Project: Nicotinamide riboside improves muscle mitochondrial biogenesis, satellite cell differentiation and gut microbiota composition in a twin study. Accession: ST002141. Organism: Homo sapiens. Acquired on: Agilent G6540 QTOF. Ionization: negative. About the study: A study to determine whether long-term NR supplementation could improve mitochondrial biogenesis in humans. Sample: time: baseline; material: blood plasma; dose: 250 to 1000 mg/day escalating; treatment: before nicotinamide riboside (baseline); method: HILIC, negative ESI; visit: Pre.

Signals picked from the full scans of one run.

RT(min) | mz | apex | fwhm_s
1.48 | 340.997 | 9.8e2 | 5
1.48 | 622.999 | 9.6e2 | 28
1.48 | 366.998 | 9.4e2 | 4
1.48 | 714.994 | 9.2e2 | 2
1.49 | 394.990 | 1.3e3 | 26
1.49 | 577.000 | 1.1e3 | 20
1.49 | 346.994 | 1.1e3 | 29
1.49 | 711.008 | 1.1e3 | 21
1.49 | 428.994 | 1.0e3 | 24
1.49 | 594.995 | 9.9e2 | 28
1.49 | 909.013 | 8.6e2 | 40
1.50 | 719.004 | 9.6e2 | 51
1.50 | 666.994 | 9.2e2 | 5
1.50 | 574.993 | 8.7e2 | 7
1.51 | 228.991 | 1.1e3 | 14
1.51 | 478.996 | 1.1e3 | 18
1.51 | 550.995 | 1.1e3 | 25
1.51 | 296.997 | 1.1e3 | 35
1.51 | 560.993 | 1.0e3 | 8
1.51 | 663.010 | 9.2e2 | 5
1.51 | 604.995 | 9.2e2 | 9
1.51 | 748.995 | 8.7e2 | 5
1.51 | 700.999 | 8.2e2 | 12
1.52 | 204.880 | 1.2e3 | 2
1.52 | 647.000 | 1.2e3 | 20
1.52 | 678.999 | 1.2e3 | 39
1.52 | 631.004 | 1.1e3 | 22
1.52 | 400.993 | 1.1e3 | 17
1.52 | 512.998 | 1.1e3 | 38
1.52 | 182.825 | 1.1e3 | 2
1.52 | 661.002 | 1.0e3 | 12
1.52 | 464.994 | 1.0e3 | 32
1.52 | 699.001 | 9.4e2 | 29
1.52 | 80.917 | 9.1e2 | 4
1.52 | 476.989 | 9.0e2 | 10
1.52 | 677.011 | 8.6e2 | 5
1.52 | 113.989 | 8.3e2 | 45
1.53 | 332.995 | 1.3e3 | 7
1.53 | 222.765 | 1.1e3 | 4
1.53 | 372.999 | 1.1e3 | 16
1.53 | 741.003 | 1.1e3 | 55
1.53 | 681.002 | 1.0e3 | 50
1.53 | 352.991 | 1.0e3 | 23
1.53 | 508.997 | 8.8e2 | 7
1.53 | 421.002 | 8.8e2 | 7
1.54 | 262.995 | 1.3e3 | 8
1.54 | 502.993 | 1.2e3 | 6
1.54 | 582.996 | 9.4e2 | 9
1.54 | 767.005 | 9.3e2 | 12
1.54 | 320.996 | 9.1e2 | 32
1.54 | 492.990 | 8.6e2 | 3
1.55 | 414.999 | 1.2e3 | 17
1.55 | 338.991 | 1.1e3 | 10
1.55 | 715.007 | 9.7e2 | 7
1.55 | 532.999 | 9.4e2 | 13
1.55 | 590.998 | 9.2e2 | 24
1.55 | 230.986 | 9.2e2 | 11
1.56 | 448.994 | 1.1e3 | 11
1.56 | 635.000 | 9.7e2 | 35
1.56 | 360.993 | 8.9e2 | 9
1.56 | 627.003 | 8.8e2 | 7
1.56 | 765.007 | 8.5e2 | 17
1.56 | 813.003 | 8.4e2 | 31
1.56 | 348.993 | 8.2e2 | 9
1.57 | 334.996 | 1.1e3 | 15
1.57 | 446.997 | 1.1e3 | 23
1.57 | 404.998 | 1.1e3 | 26
1.57 | 705.000 | 9.5e2 | 31
1.57 | 445.000 | 8.7e2 | 7
1.57 | 567.007 | 8.6e2 | 4
1.58 | 89.025 | 1.2e3 | 4
1.58 | 600.995 | 1.1e3 | 11
1.58 | 460.997 | 9.3e2 | 31
1.58 | 371.000 | 9.0e2 | 7
1.58 | 745.005 | 8.2e2 | 6
1.59 | 470.995 | 1.2e3 | 33
1.59 | 506.999 | 1.0e3 | 7
1.59 | 621.000 | 8.7e2 | 23
1.59 | 402.998 | 8.4e2 | 8
1.60 | 548.998 | 1.1e3 | 26
1.60 | 463.000 | 1.0e3 | 14
1.60 | 439.000 | 9.2e2 | 4
1.60 | 672.995 | 8.9e2 | 5
1.60 | 543.000 | 8.7e2 | 16
1.60 | 366.999 | 8.3e2 | 6
1.60 | 751.006 | 8.2e2 | 12
1.61 | 432.996 | 1.2e3 | 26
1.61 | 669.000 | 1.1e3 | 7
1.61 | 354.987 | 1.0e3 | 6
1.61 | 805.007 | 9.5e2 | 7
1.61 | 631.000 | 9.0e2 | 11
1.62 | 256.988 | 1.1e3 | 8
1.62 | 480.991 | 1.1e3 | 8
1.63 | 420.995 | 1.2e3 | 6
1.63 | 685.001 | 1.1e3 | 17
1.63 | 316.991 | 1.0e3 | 13
1.63 | 709.003 | 9.4e2 | 43
1.63 | 781.002 | 8.7e2 | 32
1.63 | 500.279 | 8.5e2 | 4
1.63 | 581.007 | 8.4e2 | 6
1.64 | 592.999 | 1.1e3 | 20
1.64 | 535.000 | 9.7e2 | 7
1.64 | 701.008 | 9.6e2 | 10
1.64 | 779.002 | 8.2e2 | 33
1.65 | 500.997 | 1.2e3 | 13
1.65 | 368.989 | 1.2e3 | 29
1.65 | 582.995 | 1.0e3 | 3
1.65 | 637.004 | 1.0e3 | 13
1.65 | 332.997 | 9.5e2 | 9
1.65 | 502.997 | 9.3e2 | 13
1.65 | 561.001 | 9.1e2 | 18
1.65 | 729.004 | 8.8e2 | 4
1.66 | 552.996 | 1.2e3 | 45
1.66 | 344.983 | 1.2e3 | 6
1.66 | 259.000 | 1.1e3 | 13
1.66 | 366.988 | 1.1e3 | 6
1.66 | 472.993 | 1.0e3 | 8
1.66 | 406.990 | 1.0e3 | 10
1.66 | 687.004 | 9.9e2 | 34
1.67 | 632.996 | 9.9e2 | 28
1.67 | 354.994 | 9.4e2 | 8
1.67 | 787.003 | 8.6e2 | 22
1.67 | 476.986 | 8.2e2 | 6
1.68 | 494.997 | 1.2e3 | 21
1.68 | 510.997 | 1.0e3 | 15
1.68 | 306.994 | 9.4e2 | 6
1.68 | 500.989 | 9.4e2 | 10
1.68 | 618.999 | 9.2e2 | 20
1.68 | 425.000 | 9.0e2 | 6
1.68 | 506.991 | 8.3e2 | 5
1.68 | 675.003 | 8.3e2 | 18
1.69 | 617.002 | 9.5e2 | 20
1.69 | 677.004 | 9.2e2 | 15
1.69 | 627.001 | 9.1e2 | 15
1.70 | 396.994 | 1.2e3 | 45
1.70 | 823.007 | 9.9e2 | 31
1.70 | 766.999 | 8.6e2 | 7
1.71 | 450.999 | 1.2e3 | 17
1.71 | 531.001 | 1.1e3 | 30
1.71 | 410.998 | 1.0e3 | 35
1.71 | 659.004 | 9.8e2 | 18
1.71 | 715.001 | 9.6e2 | 67
1.71 | 638.999 | 9.3e2 | 45
1.71 | 362.992 | 9.2e2 | 4
1.71 | 302.990 | 8.5e2 | 8
1.71 | 717.003 | 8.5e2 | 30
1.72 | 292.986 | 1.1e3 | 6
1.72 | 532.991 | 1.0e3 | 8
1.72 | 304.993 | 9.6e2 | 6
1.72 | 603.005 | 9.3e2 | 9
1.72 | 691.000 | 9.1e2 | 20
1.72 | 735.004 | 8.8e2 | 23
1.73 | 526.997 | 1.1e3 | 53
1.73 | 509.002 | 1.1e3 | 9
1.73 | 785.000 | 9.2e2 | 19
1.73 | 449.001 | 8.9e2 | 7
1.73 | 809.008 | 8.9e2 | 16
1.73 | 745.000 | 8.5e2 | 10
1.73 | 402.993 | 8.5e2 | 11
1.73 | 476.280 | 8.2e2 | 3
1.74 | 693.005 | 1.1e3 | 7
1.74 | 334.990 | 1.0e3 | 9
1.74 | 340.998 | 8.3e2 | 4
1.75 | 490.995 | 1.3e3 | 28
1.75 | 473.000 | 1.2e3 | 23
1.75 | 663.001 | 9.3e2 | 32
1.75 | 707.003 | 8.8e2 | 10
1.75 | 274.992 | 8.4e2 | 19
1.76 | 566.998 | 1.2e3 | 14
1.76 | 376.994 | 1.2e3 | 7
1.76 | 348.993 | 1.2e3 | 4
1.76 | 524.996 | 1.1e3 | 22
1.76 | 484.998 | 1.0e3 | 7
1.76 | 546.998 | 1.0e3 | 34
1.76 | 622.996 | 1.0e3 | 13
1.76 | 394.995 | 9.5e2 | 3
1.76 | 653.000 | 9.4e2 | 19
1.76 | 582.996 | 8.4e2 | 8
1.77 | 416.999 | 1.2e3 | 15
1.77 | 462.995 | 9.9e2 | 13
1.77 | 648.997 | 9.0e2 | 18
1.78 | 452.994 | 1.0e3 | 13
1.78 | 673.000 | 1.0e3 | 20
1.78 | 306.999 | 9.4e2 | 6
1.78 | 873.014 | 9.0e2 | 10
1.78 | 499.002 | 8.7e2 | 7
1.79 | 426.989 | 1.1e3 | 35
1.79 | 420.999 | 1.1e3 | 9
1.79 | 366.992 | 9.7e2 | 15
1.79 | 474.996 | 9.7e2 | 21
1.79 | 559.001 | 9.6e2 | 7
1.79 | 711.007 | 8.3e2 | 7
1.79 | 799.002 | 8.2e2 | 17
1.80 | 619.000 | 9.3e2 | 21
1.80 | 687.003 | 9.2e2 | 13
1.80 | 574.998 | 9.2e2 | 18
1.80 | 728.995 | 9.1e2 | 10
1.80 | 304.998 | 8.9e2 | 5
1.80 | 322.993 | 8.7e2 | 5
1.80 | 937.008 | 8.2e2 | 12
1.81 | 572.996 | 1.0e3 | 29
1.81 | 317.001 | 8.7e2 | 6
1.81 | 779.011 | 8.4e2 | 7
1.81 | 851.001 | 8.4e2 | 13
1.82 | 384.994 | 1.2e3 | 32
1.82 | 755.004 | 9.9e2 | 30
1.82 | 534.992 | 9.6e2 | 20
1.82 | 348.992 | 9.5e2 | 4
1.82 | 599.001 | 9.4e2 | 34
1.83 | 318.986 | 1.2e3 | 12
1.83 | 197.068 | 1.1e3 | 4
1.83 | 455.000 | 1.1e3 | 26
1.83 | 390.994 | 1.1e3 | 5
1.83 | 785.009 | 8.9e2 | 7
1.83 | 861.005 | 8.6e2 | 46
1.83 | 526.291 | 8.6e2 | 4
1.84 | 583.005 | 1.1e3 | 9
1.84 | 453.000 | 9.8e2 | 4
1.84 | 498.995 | 9.6e2 | 7
1.84 | 743.002 | 8.5e2 | 30
1.85 | 372.996 | 1.1e3 | 4
1.85 | 659.004 | 1.1e3 | 8
1.85 | 482.993 | 1.0e3 | 29
1.85 | 436.995 | 9.9e2 | 38
1.85 | 568.996 | 9.6e2 | 13
1.85 | 676.999 | 9.6e2 | 9
1.86 | 420.994 | 1.2e3 | 10
1.86 | 404.996 | 1.1e3 | 15
1.86 | 370.993 | 1.0e3 | 13
1.86 | 604.999 | 9.7e2 | 49
1.86 | 669.000 | 9.5e2 | 30
1.87 | 318.991 | 1.1e3 | 9
1.87 | 580.998 | 1.1e3 | 19
1.87 | 487.002 | 1.1e3 | 15
1.87 | 630.999 | 1.0e3 | 37
1.87 | 474.992 | 1.0e3 | 6
1.87 | 394.991 | 1.0e3 | 7
1.87 | 258.999 | 9.6e2 | 29
1.87 | 707.005 | 9.3e2 | 10
1.87 | 694.999 | 8.8e2 | 43
1.87 | 732.998 | 8.6e2 | 33
1.87 | 829.001 | 8.3e2 | 25
1.87 | 352.994 | 8.2e2 | 7
1.87 | 773.002 | 8.2e2 | 59
1.88 | 499.001 | 1.0e3 | 5
1.88 | 496.996 | 1.0e3 | 28
1.88 | 398.999 | 9.3e2 | 20
1.88 | 332.995 | 9.1e2 | 13
1.88 | 364.991 | 9.1e2 | 9
1.88 | 524.999 | 8.9e2 | 9
1.88 | 633.008 | 8.5e2 | 5
1.88 | 685.007 | 8.2e2 | 6
1.89 | 430.991 | 1.2e3 | 18
1.89 | 502.995 | 1.0e3 | 53
1.89 | 302.989 | 1.0e3 | 10
1.89 | 651.001 | 9.5e2 | 45
1.89 | 647.000 | 9.4e2 | 70
1.89 | 767.007 | 8.1e2 | 22
1.90 | 432.996 | 1.2e3 | 42
1.90 | 256.986 | 1.2e3 | 13
1.90 | 307.000 | 1.1e3 | 5
1.90 | 514.994 | 1.0e3 | 6
1.90 | 529.002 | 1.0e3 | 21
1.90 | 665.001 | 9.7e2 | 43
1.90 | 640.997 | 9.2e2 | 16
1.90 | 731.016 | 9.0e2 | 9
1.90 | 558.994 | 8.8e2 | 23
1.90 | 312.994 | 8.5e2 | 16
1.90 | 739.003 | 8.4e2 | 37
1.91 | 442.994 | 9.6e2 | 12
1.91 | 508.991 | 9.4e2 | 21
1.91 | 702.998 | 8.9e2 | 62
1.91 | 567.003 | 8.9e2 | 5
1.91 | 334.995 | 8.5e2 | 10
1.91 | 711.004 | 8.5e2 | 22
1.91 | 709.000 | 8.3e2 | 7
1.92 | 426.994 | 1.0e3 | 6
1.92 | 643.001 | 9.9e2 | 20
1.92 | 765.006 | 8.3e2 | 4
1.93 | 185.032 | 1.3e3 | 17
1.93 | 508.996 | 1.1e3 | 12
1.93 | 561.000 | 1.0e3 | 8
1.93 | 336.991 | 1.0e3 | 10
1.93 | 518.995 | 1.0e3 | 22
1.93 | 388.993 | 1.0e3 | 24
1.93 | 729.007 | 8.8e2 | 23
1.93 | 521.003 | 8.3e2 | 7
1.93 | 731.004 | 8.2e2 | 18
1.94 | 683.001 | 1.1e3 | 29
1.94 | 338.992 | 1.1e3 | 11
1.94 | 544.996 | 9.9e2 | 45
1.95 | 483.000 | 1.1e3 | 9
1.95 | 590.996 | 8.6e2 | 7
1.97 | 726.998 | 9.7e2 | 54
1.97 | 589.000 | 9.5e2 | 4
1.97 | 342.993 | 8.7e2 | 13
1.97 | 594.995 | 8.6e2 | 11
1.97 | 296.998 | 8.3e2 | 3
1.98 | 364.996 | 9.6e2 | 8
1.98 | 827.009 | 9.3e2 | 36
1.98 | 476.994 | 8.7e2 | 8
1.98 | 795.003 | 8.6e2 | 66
1.98 | 306.996 | 8.2e2 | 10
1.99 | 416.994 | 9.8e2 | 6
1.99 | 254.990 | 9.6e2 | 13
1.99 | 480.998 | 9.5e2 | 13
1.99 | 638.999 | 9.0e2 | 17
1.99 | 320.998 | 8.7e2 | 29
1.99 | 571.004 | 8.2e2 | 3
1.99 | 547.007 | 8.2e2 | 3
2.00 | 372.998 | 1.1e3 | 14
2.00 | 633.000 | 1.0e3 | 50
2.00 | 442.991 | 8.9e2 | 12
2.00 | 424.988 | 8.6e2 | 4
2.00 | 791.010 | 8.2e2 | 7
2.01 | 512.995 | 9.7e2 | 9
2.01 | 477.002 | 9.3e2 | 7
2.01 | 316.991 | 9.1e2 | 17
2.01 | 640.995 | 9.0e2 | 6
2.01 | 602.996 | 8.9e2 | 12
2.01 | 420.999 | 8.7e2 | 11
2.01 | 380.992 | 8.7e2 | 12
2.01 | 338.999 | 8.6e2 | 4
2.01 | 737.008 | 8.3e2 | 24
2.01 | 692.996 | 8.3e2 | 9
2.02 | 400.994 | 1.2e3 | 31
2.02 | 482.990 | 1.1e3 | 6
2.02 | 612.996 | 1.0e3 | 35
2.02 | 334.990 | 9.9e2 | 10
2.02 | 322.995 | 9.6e2 | 9
2.02 | 762.998 | 8.3e2 | 14
2.03 | 560.994 | 1.0e3 | 7
2.03 | 295.027 | 1.0e3 | 4
2.03 | 292.986 | 8.9e2 | 5
2.03 | 661.002 | 8.9e2 | 51
2.03 | 951.014 | 8.6e2 | 5
2.03 | 492.995 | 8.3e2 | 10
2.04 | 454.997 | 1.1e3 | 21
2.04 | 288.995 | 8.9e2 | 7
2.04 | 392.995 | 8.5e2 | 3
2.04 | 785.005 | 8.4e2 | 6
2.04 | 546.997 | 8.3e2 | 7
2.05 | 352.995 | 1.2e3 | 7
2.05 | 500.996 | 1.1e3 | 23
2.06 | 520.995 | 1.3e3 | 23
2.06 | 450.993 | 1.2e3 | 40
2.06 | 352.987 | 1.1e3 | 16
2.06 | 580.995 | 1.1e3 | 4
2.06 | 625.004 | 9.3e2 | 6
2.06 | 664.999 | 9.2e2 | 18
2.06 | 379.000 | 8.2e2 | 4
2.07 | 356.996 | 1.2e3 | 21
2.07 | 490.994 | 1.2e3 | 14
2.07 | 620.995 | 8.8e2 | 17
2.08 | 566.999 | 1.1e3 | 28
2.08 | 338.993 | 9.9e2 | 15
2.08 | 616.991 | 8.9e2 | 5
2.08 | 789.002 | 8.6e2 | 18
2.09 | 587.006 | 1.0e3 | 15
2.09 | 302.986 | 9.9e2 | 6
2.09 | 466.993 | 9.3e2 | 4
2.09 | 653.000 | 9.1e2 | 26
2.09 | 192.990 | 8.5e2 | 11
2.09 | 330.993 | 8.3e2 | 9
2.10 | 354.992 | 1.1e3 | 19
2.10 | 602.996 | 9.5e2 | 13
2.10 | 731.001 | 9.4e2 | 43
2.10 | 569.000 | 9.4e2 | 6
2.11 | 422.998 | 1.2e3 | 34
2.11 | 678.998 | 8.9e2 | 14
2.11 | 297.000 | 8.8e2 | 7
2.11 | 346.992 | 8.7e2 | 13
2.11 | 344.988 | 8.3e2 | 9
2.11 | 650.993 | 8.2e2 | 9
2.12 | 324.990 | 1.2e3 | 14
2.12 | 464.992 | 9.0e2 | 5
2.13 | 530.995 | 1.1e3 | 11
2.13 | 534.999 | 1.0e3 | 24
2.13 | 557.000 | 1.0e3 | 7
2.13 | 574.996 | 9.8e2 | 24
2.13 | 713.004 | 9.6e2 | 63
2.13 | 370.996 | 9.6e2 | 10
2.14 | 613.003 | 1.2e3 | 6
2.14 | 394.991 | 1.1e3 | 11
2.14 | 657.002 | 9.5e2 | 37
2.14 | 725.004 | 8.6e2 | 26
2.14 | 402.994 | 8.4e2 | 6
2.14 | 576.993 | 8.2e2 | 10
2.15 | 472.999 | 1.1e3 | 13
2.15 | 274.995 | 1.1e3 | 7
2.15 | 368.995 | 1.1e3 | 4
2.15 | 306.999 | 1.0e3 | 13
2.16 | 510.998 | 1.0e3 | 26
2.16 | 677.004 | 9.8e2 | 37
2.16 | 687.003 | 9.2e2 | 36
2.16 | 580.997 | 8.9e2 | 9
2.16 | 240.991 | 8.7e2 | 9
2.17 | 250.994 | 1.0e3 | 17
2.17 | 396.990 | 8.8e2 | 7
2.17 | 364.989 | 8.6e2 | 10
